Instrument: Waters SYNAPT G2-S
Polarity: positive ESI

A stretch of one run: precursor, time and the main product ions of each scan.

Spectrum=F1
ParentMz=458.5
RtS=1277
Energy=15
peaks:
51.9  14
54.4  15
66.7  20
71.7  16
88.3  20
94.8  14
107.4  22
111.5  17
132.5  15
153.6  17
162.3  19
165.0  17
168.8  20
198.2  25
212.2  35
259.8  14
276.1  17
296.8  21
315.0  14
366.4  36
404.7  18
458.5  100
END

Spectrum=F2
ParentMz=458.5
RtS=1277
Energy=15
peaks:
103.9  8
207.0  7
212.2  66
213.2  8
215.2  15
217.8  15
253.4  9
259.5  9
279.9  10
309.4  8
316.9  8
321.4  12
337.7  9
350.8  8
350.9  7
366.4  100
367.4  24
379.6  10
385.8  8
427.7  17
439.3  8
458.5  82
END

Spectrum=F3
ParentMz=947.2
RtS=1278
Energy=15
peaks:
69.3  100
71.5  66
72.6  76
175.2  65
176.2  55
320.3  59
345.9  84
358.8  59
401.0  66
435.9  66
451.0  55
514.0  60
590.3  70
598.1  57
603.4  65
617.2  93
655.2  92
818.7  64
883.4  60
899.7  59
904.1  76
911.6  63
END

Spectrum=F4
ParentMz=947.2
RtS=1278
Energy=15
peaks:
157.1  65
178.0  46
379.0  60
382.1  48
451.6  56
484.0  54
490.5  85
531.4  74
550.2  47
610.9  40
627.2  69
634.4  36
644.1  40
665.2  49
671.3  42
677.5  37
774.7  100
796.9  37
798.3  57
833.1  45
916.8  75
934.4  40
END

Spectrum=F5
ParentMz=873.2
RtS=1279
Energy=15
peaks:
60.5  61
61.8  66
83.1  71
100.6  57
109.4  77
124.7  56
124.8  86
167.3  82
172.2  64
303.3  59
360.1  85
372.4  68
471.5  80
476.0  62
552.6  64
609.0  75
650.9  56
671.4  63
737.0  55
800.1  71
806.5  98
862.7  100
END

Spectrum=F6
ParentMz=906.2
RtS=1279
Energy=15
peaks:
73.0  11
147.1  15
177.1  12
207.0  54
221.1  63
267.0  27
281.0  73
282.0  12
283.0  21
327.0  12
341.0  100
342.0  26
355.1  92
355.1  23
356.1  37
357.1  21
429.1  80
430.1  14
789.1  11
820.6  11
906.2  54
906.2  16
END

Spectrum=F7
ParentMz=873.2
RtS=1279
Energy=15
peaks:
295.3  58
312.5  71
313.5  76
338.0  94
339.0  81
366.5  60
377.2  84
389.8  58
420.5  62
447.0  73
464.8  73
468.9  71
473.5  77
501.0  82
525.5  60
554.1  60
606.0  98
622.8  69
689.0  63
804.5  69
847.0  84
857.5  100
END

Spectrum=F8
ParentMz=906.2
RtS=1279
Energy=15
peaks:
73.0  13
147.1  15
207.0  36
221.1  10
221.1  33
267.0  11
281.0  89
282.0  18
295.1  10
341.0  60
342.0  31
355.1  94
356.1  20
356.1  11
357.1  12
403.0  11
429.1  100
430.1  13
431.1  18
504.1  13
657.5  11
906.2  48
END

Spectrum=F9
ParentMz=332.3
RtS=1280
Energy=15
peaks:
60.3  2
71.8  3
72.2  3
82.1  3
91.1  23
91.9  2
100.2  3
112.2  6
138.9  3
138.9  5
159.0  3
212.5  3
219.0  4
240.3  49
241.3  11
253.3  3
264.3  2
272.8  2
280.2  3
290.9  3
297.8  3
332.3  100
END

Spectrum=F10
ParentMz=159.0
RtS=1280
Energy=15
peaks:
78.3  57
79.0  53
88.0  55
101.0  38
141.8  100
END

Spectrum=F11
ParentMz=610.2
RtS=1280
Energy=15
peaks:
73.0  12
147.1  24
148.1  7
207.0  7
221.1  65
222.1  10
251.0  14
267.0  59
268.0  9
269.0  7
281.0  48
282.0  22
283.0  7
283.0  7
327.0  6
355.1  100
356.1  54
357.1  29
401.0  23
403.0  8
610.1  8
610.2  10
END

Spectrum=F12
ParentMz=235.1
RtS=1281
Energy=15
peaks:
61.8  93
102.2  34
106.8  100
159.0  39
220.2  43
235.0  73
END
